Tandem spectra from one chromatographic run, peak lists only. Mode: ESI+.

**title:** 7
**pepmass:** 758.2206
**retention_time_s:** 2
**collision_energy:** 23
- [149.0452, 17]
- [221.0845, 21]
- [239.0954, 21]
- [281.0512, 52]
- [299.0613, 100]
- [355.0695, 46]
- [359.0270, 33]
- [415.0367, 44]
- [429.0885, 59]
- [503.1070, 55]
END

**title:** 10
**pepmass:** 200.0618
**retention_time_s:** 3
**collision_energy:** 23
- [48.9717, 86]
- [53.0331, 87]
- [84.9522, 100]
- [125.0310, 81]
- [145.9875, 94]
END

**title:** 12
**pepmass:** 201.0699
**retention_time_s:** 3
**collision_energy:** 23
- [49.0546, 100]
- [110.1413, 96]
END

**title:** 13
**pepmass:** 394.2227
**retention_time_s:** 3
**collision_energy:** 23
- [52.3173, 88]
- [85.3806, 100]
- [91.4613, 84]
- [154.1416, 85]
- [228.9628, 98]
- [343.0591, 93]
END

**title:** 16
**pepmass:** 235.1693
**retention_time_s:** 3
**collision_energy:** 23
- [88.9781, 2]
- [135.0803, 1]
- [179.1059, 1]
- [224.2845, 1]
- [227.8741, 1]
- [235.1690, 100]
END

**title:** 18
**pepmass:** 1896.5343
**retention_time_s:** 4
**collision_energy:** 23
- [228.9574, 100]
- [228.9722, 100]
- [316.3763, 49]
- [339.1184, 45]
- [458.7180, 53]
- [741.5589, 43]
- [1245.6958, 55]
- [1331.4005, 67]
END

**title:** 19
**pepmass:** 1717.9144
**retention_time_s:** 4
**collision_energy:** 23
- [166.7485, 25]
- [209.7427, 22]
- [219.5703, 23]
- [228.9664, 100]
- [236.4058, 21]
- [245.3072, 20]
- [379.1960, 22]
- [462.7551, 21]
- [812.1030, 20]
END

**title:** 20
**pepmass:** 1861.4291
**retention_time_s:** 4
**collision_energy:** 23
- [167.9743, 25]
- [202.0894, 38]
- [228.9607, 100]
- [228.9765, 44]
- [360.2968, 26]
- [582.7429, 26]
- [641.4892, 28]
- [875.1967, 33]
END

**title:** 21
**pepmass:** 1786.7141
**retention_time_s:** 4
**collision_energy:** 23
- [172.5392, 25]
- [181.1002, 27]
- [228.9633, 100]
- [272.6834, 25]
- [274.6337, 27]
- [313.4586, 27]
- [664.2196, 26]
- [912.5784, 32]
- [1639.1432, 28]
- [1642.9052, 34]
END

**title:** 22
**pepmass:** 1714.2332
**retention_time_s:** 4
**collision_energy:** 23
- [168.7759, 77]
- [310.5590, 96]
- [577.9916, 85]
- [698.9891, 86]
- [911.6837, 100]
- [965.3903, 84]
- [1645.7727, 93]
END

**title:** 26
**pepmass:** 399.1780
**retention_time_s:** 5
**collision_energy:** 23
- [54.9841, 2]
- [165.0822, 2]
- [208.2321, 2]
- [317.8242, 2]
- [399.1777, 100]
END

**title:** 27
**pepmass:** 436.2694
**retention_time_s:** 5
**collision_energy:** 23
- [65.0751, 88]
- [68.0394, 84]
- [96.0345, 95]
- [113.1236, 90]
- [170.0044, 79]
- [225.2439, 90]
- [228.9728, 95]
- [394.0011, 100]
END

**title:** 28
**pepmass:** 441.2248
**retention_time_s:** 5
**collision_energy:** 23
- [73.9501, 3]
- [104.1243, 3]
- [256.8509, 4]
- [285.7253, 3]
- [309.8750, 3]
- [317.0806, 3]
- [401.2122, 3]
- [441.2244, 100]
END

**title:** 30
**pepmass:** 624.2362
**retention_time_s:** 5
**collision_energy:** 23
- [88.9783, 86]
- [202.0894, 100]
- [313.0598, 57]
- [380.3077, 55]
- [573.0106, 56]
END

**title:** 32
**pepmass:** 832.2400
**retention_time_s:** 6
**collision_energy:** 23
- [144.9133, 10]
- [221.0851, 24]
- [239.0957, 17]
- [281.0523, 15]
- [299.0618, 31]
- [355.0697, 100]
- [415.0381, 20]
- [450.3584, 13]
- [476.0782, 11]
END

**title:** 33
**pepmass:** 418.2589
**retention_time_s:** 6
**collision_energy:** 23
- [94.0420, 52]
- [121.9570, 60]
- [168.9658, 56]
- [202.0894, 100]
- [228.9655, 91]
- [361.8263, 61]
END

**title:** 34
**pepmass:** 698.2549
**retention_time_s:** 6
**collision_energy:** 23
- [80.9480, 56]
- [202.0895, 100]
- [272.2927, 43]
- [372.2419, 49]
- [425.8787, 48]
- [464.6916, 44]
- [638.6075, 58]
- [653.9194, 54]
- [664.8677, 46]
- [671.9761, 45]
END

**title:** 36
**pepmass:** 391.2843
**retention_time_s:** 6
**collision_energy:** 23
- [54.0277, 86]
- [97.8622, 84]
- [117.0547, 87]
- [153.8401, 85]
- [155.9721, 81]
- [228.9625, 100]
- [242.2137, 79]
- [274.7363, 76]
- [319.0661, 85]
END

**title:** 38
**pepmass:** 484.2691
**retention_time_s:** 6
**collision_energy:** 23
- [53.9438, 31]
- [174.1868, 28]
- [208.0022, 33]
- [236.2295, 26]
- [249.2371, 30]
- [253.2859, 35]
- [291.8291, 29]
- [431.2578, 29]
- [446.2601, 30]
- [484.2742, 100]
END

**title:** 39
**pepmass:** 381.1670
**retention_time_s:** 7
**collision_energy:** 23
- [143.1196, 6]
- [214.0196, 6]
- [228.9635, 8]
- [228.9763, 6]
- [265.1174, 7]
- [305.6955, 6]
- [323.3765, 6]
- [381.1671, 100]
END

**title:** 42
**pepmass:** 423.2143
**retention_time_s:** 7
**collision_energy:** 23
- [64.9960, 4]
- [88.9782, 7]
- [287.0583, 4]
- [289.0929, 5]
- [345.0523, 5]
- [363.7903, 4]
- [423.2141, 100]
END

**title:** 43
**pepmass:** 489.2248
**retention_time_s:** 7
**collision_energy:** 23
- [178.8477, 5]
- [228.9633, 6]
- [245.9310, 5]
- [334.1208, 4]
- [376.2913, 5]
- [400.9847, 5]
- [418.9959, 7]
- [489.2253, 100]
END

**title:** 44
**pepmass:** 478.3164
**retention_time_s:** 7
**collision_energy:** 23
- [62.8956, 54]
- [86.0448, 59]
- [95.0926, 58]
- [228.9657, 100]
- [248.0309, 66]
- [317.3286, 54]
END

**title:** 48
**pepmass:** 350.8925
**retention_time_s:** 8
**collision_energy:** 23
- [76.0102, 60]
- [76.0346, 46]
- [84.1131, 50]
- [90.9768, 98]
- [166.8056, 51]
- [202.0894, 100]
- [209.9471, 45]
- [282.9044, 93]
- [298.1572, 56]
END

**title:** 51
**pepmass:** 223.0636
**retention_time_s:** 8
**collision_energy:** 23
- [93.9168, 16]
- [129.8262, 14]
- [185.2374, 15]
- [194.8220, 15]
- [202.0895, 29]
- [223.0635, 100]
END

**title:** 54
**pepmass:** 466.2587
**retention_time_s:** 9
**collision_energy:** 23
- [50.0768, 61]
- [52.0555, 52]
- [130.1695, 54]
- [162.0183, 56]
- [202.0895, 100]
- [236.8035, 49]
- [258.7346, 47]
- [316.1182, 55]
END

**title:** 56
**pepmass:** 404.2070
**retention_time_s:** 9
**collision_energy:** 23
- [58.6260, 100]
- [66.9508, 86]
- [68.5273, 92]
- [103.6261, 88]
- [130.1927, 91]
- [156.8913, 97]
- [180.2855, 97]
- [215.4798, 81]
- [283.9225, 94]
END

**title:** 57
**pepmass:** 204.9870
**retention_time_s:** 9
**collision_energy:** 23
- [56.8951, 9]
- [88.9782, 20]
- [105.8764, 10]
- [204.9870, 100]
END

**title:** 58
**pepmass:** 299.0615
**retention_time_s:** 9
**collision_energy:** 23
- [85.9282, 39]
- [120.9557, 42]
- [225.1270, 100]
- [244.1864, 51]
- [281.0528, 51]
- [295.7933, 44]
- [299.0625, 73]
END

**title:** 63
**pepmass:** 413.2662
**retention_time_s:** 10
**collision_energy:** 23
- [69.0530, 17]
- [75.0455, 17]
- [155.9025, 15]
- [202.0895, 30]
- [236.1186, 15]
- [413.2664, 100]
END

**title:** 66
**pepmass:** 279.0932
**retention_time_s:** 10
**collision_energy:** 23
- [74.0882, 8]
- [94.8753, 9]
- [279.0929, 100]
END

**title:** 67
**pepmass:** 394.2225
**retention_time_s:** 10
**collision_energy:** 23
- [50.9389, 81]
- [109.0728, 84]
- [132.9136, 100]
- [219.2277, 89]
- [288.9830, 92]
END

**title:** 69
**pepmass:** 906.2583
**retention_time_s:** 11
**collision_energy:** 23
- [201.0213, 57]
- [209.8634, 57]
- [221.0855, 74]
- [236.2341, 58]
- [239.0959, 58]
- [355.0714, 84]
- [386.9405, 75]
- [429.0893, 100]
- [439.3981, 65]
- [766.3873, 68]
END

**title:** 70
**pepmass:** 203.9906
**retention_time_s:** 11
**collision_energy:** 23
- [49.0517, 15]
- [71.0519, 13]
- [112.8708, 17]
- [135.9415, 16]
- [166.1521, 15]
- [203.9903, 100]
END

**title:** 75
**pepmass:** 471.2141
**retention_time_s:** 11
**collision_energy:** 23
- [60.9123, 10]
- [61.0040, 12]
- [143.0695, 11]
- [228.9612, 12]
- [275.7066, 11]
- [432.3169, 11]
- [434.9814, 11]
- [460.0663, 11]
- [471.2142, 100]
END

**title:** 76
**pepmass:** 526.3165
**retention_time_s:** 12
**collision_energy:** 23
- [88.9784, 51]
- [202.0895, 100]
- [267.2619, 52]
- [321.0675, 49]
- [349.7166, 53]
END

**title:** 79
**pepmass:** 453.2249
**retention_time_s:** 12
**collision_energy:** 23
- [98.8591, 18]
- [228.9664, 26]
- [232.1991, 18]
- [278.2472, 21]
- [453.2249, 100]
END

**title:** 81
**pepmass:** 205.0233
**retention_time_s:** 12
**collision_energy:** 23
- [88.9781, 16]
- [116.8350, 12]
- [119.0754, 12]
- [166.0519, 12]
- [205.0237, 100]
END

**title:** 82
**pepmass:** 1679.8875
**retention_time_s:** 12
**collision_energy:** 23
- [202.0892, 100]
- [350.4463, 54]
- [397.7568, 55]
- [1525.9785, 63]
END

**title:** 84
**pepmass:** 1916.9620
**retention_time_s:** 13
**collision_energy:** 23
- [153.1743, 54]
- [167.7746, 52]
- [186.5777, 51]
- [202.0893, 100]
- [231.2314, 51]
- [419.2795, 55]
- [496.1672, 52]
- [1206.6902, 78]
- [1318.6141, 61]
- [1463.3855, 57]
END

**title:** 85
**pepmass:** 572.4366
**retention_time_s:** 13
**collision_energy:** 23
- [61.4848, 80]
- [63.5401, 79]
- [74.6406, 78]
- [93.2326, 84]
- [133.0860, 95]
- [184.7646, 86]
- [218.4424, 100]
- [525.1746, 89]
END

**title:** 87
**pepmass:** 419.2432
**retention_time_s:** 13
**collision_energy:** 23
- [104.9736, 64]
- [114.0026, 47]
- [202.0894, 100]
- [205.8371, 54]
- [254.2710, 53]
- [284.0432, 46]
END

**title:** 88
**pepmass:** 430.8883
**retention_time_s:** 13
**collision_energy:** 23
- [89.0720, 50]
- [103.0034, 52]
- [112.8485, 53]
- [125.9832, 52]
- [149.0453, 44]
- [202.0896, 100]
- [360.0294, 81]
- [379.6976, 48]
END

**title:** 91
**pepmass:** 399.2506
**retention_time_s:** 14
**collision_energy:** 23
- [51.9357, 100]
- [132.1376, 92]
- [162.8177, 78]
- [274.7775, 68]
- [280.2272, 91]
- [296.7730, 74]
- [337.8923, 87]
END

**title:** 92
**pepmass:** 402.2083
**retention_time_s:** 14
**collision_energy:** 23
- [70.3073, 100]
- [90.1044, 94]
- [97.4598, 91]
- [131.6679, 100]
- [133.3287, 94]
- [152.7676, 97]
END

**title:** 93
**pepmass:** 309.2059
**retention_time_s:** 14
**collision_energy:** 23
- [67.0935, 78]
- [79.0552, 57]
- [133.9718, 60]
- [139.9185, 60]
- [228.9634, 100]
END

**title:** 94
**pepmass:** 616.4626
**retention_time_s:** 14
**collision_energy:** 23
- [104.0908, 16]
- [109.8796, 16]
- [128.1709, 20]
- [202.0778, 100]
- [216.2302, 16]
- [257.2051, 16]
- [283.1166, 17]
- [382.4713, 15]
- [499.5773, 16]
END

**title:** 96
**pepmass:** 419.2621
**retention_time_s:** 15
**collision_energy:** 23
- [65.9929, 15]
- [190.0831, 16]
- [202.0779, 100]
- [265.8495, 18]
- [276.9957, 17]
END

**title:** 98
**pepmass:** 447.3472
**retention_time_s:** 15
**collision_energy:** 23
- [50.0758, 13]
- [60.8905, 16]
- [88.9782, 17]
- [89.9367, 15]
- [126.8854, 14]
- [140.1006, 14]
- [202.0779, 100]
- [203.0820, 15]
- [228.9704, 53]
- [429.1448, 39]
END

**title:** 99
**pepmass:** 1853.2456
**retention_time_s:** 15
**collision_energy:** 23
- [202.0776, 97]
- [211.5381, 19]
- [228.9661, 100]
- [605.0696, 18]
- [1055.3778, 21]
- [1066.1895, 20]
- [1117.7554, 21]
- [1357.7504, 22]
- [1605.6013, 22]
END

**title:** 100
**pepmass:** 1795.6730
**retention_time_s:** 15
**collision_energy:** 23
- [202.0780, 100]
- [218.4171, 17]
- [401.2854, 19]
- [427.8248, 18]
- [481.0800, 22]
- [849.5263, 20]
- [1230.5872, 19]
- [1628.5293, 21]
- [1673.8685, 22]
END

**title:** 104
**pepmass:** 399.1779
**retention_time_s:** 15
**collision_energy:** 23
- [56.7883, 2]
- [76.4631, 2]
- [80.7380, 2]
- [102.7483, 3]
- [117.4463, 2]
- [152.4033, 2]
- [202.0782, 12]
- [214.4227, 2]
- [393.1084, 3]
- [399.1779, 100]
END

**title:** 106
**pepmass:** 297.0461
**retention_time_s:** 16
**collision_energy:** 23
- [77.0818, 19]
- [185.1956, 19]
- [202.0779, 100]
- [297.0466, 82]
END

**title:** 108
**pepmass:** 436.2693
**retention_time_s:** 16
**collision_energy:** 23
- [62.9035, 10]
- [69.0711, 11]
- [84.9279, 11]
- [87.9940, 13]
- [179.1413, 12]
- [202.0781, 100]
- [228.9643, 14]
- [238.0897, 13]
- [279.2861, 14]
END

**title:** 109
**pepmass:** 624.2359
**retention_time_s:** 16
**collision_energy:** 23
- [86.0016, 13]
- [88.9785, 17]
- [166.1970, 14]
- [202.0780, 100]
- [228.9628, 25]
- [379.7204, 15]
END

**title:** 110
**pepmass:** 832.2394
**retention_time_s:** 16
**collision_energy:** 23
- [202.0778, 60]
- [219.8958, 10]
- [239.0954, 11]
- [281.0519, 11]
- [299.0616, 18]
- [355.0703, 100]
- [415.0371, 18]
- [429.0887, 16]
- [559.8915, 11]
- [661.2114, 10]
END

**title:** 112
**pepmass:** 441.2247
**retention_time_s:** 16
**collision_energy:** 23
- [89.9584, 3]
- [102.9814, 4]
- [216.1865, 3]
- [307.3581, 3]
- [313.9249, 3]
- [354.9321, 4]
- [441.2242, 100]
END

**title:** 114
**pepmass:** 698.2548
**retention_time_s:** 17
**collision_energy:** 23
- [167.9877, 52]
- [202.0895, 98]
- [266.1016, 68]
- [295.1038, 73]
- [299.0616, 75]
- [369.1222, 100]
- [544.3260, 64]
- [623.7678, 70]
END

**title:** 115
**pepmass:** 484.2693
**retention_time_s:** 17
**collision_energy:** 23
- [54.9174, 32]
- [67.9251, 26]
- [70.0427, 27]
- [117.9082, 27]
- [131.9775, 32]
- [160.9147, 24]
- [227.9958, 25]
- [433.2808, 25]
- [473.0401, 27]
- [484.2747, 100]
END

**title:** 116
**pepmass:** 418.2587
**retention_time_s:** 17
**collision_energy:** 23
- [83.0087, 100]
- [88.9779, 86]
- [211.0037, 98]
- [397.8019, 100]
- [405.2363, 92]
END

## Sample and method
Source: Homo sapiens
Acquired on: Thermo Orbitrap Exploris 240
Run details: treatment: HCMV infection (TB40/E-GFP); strain: HFF-hTERT fibroblasts; material: cultured fibroblast cells; time: 72 hours post infection; chromatography: Reversed phase; Phenomenex Kinetex C18 (100 x 2.1mm,2.6um)
Data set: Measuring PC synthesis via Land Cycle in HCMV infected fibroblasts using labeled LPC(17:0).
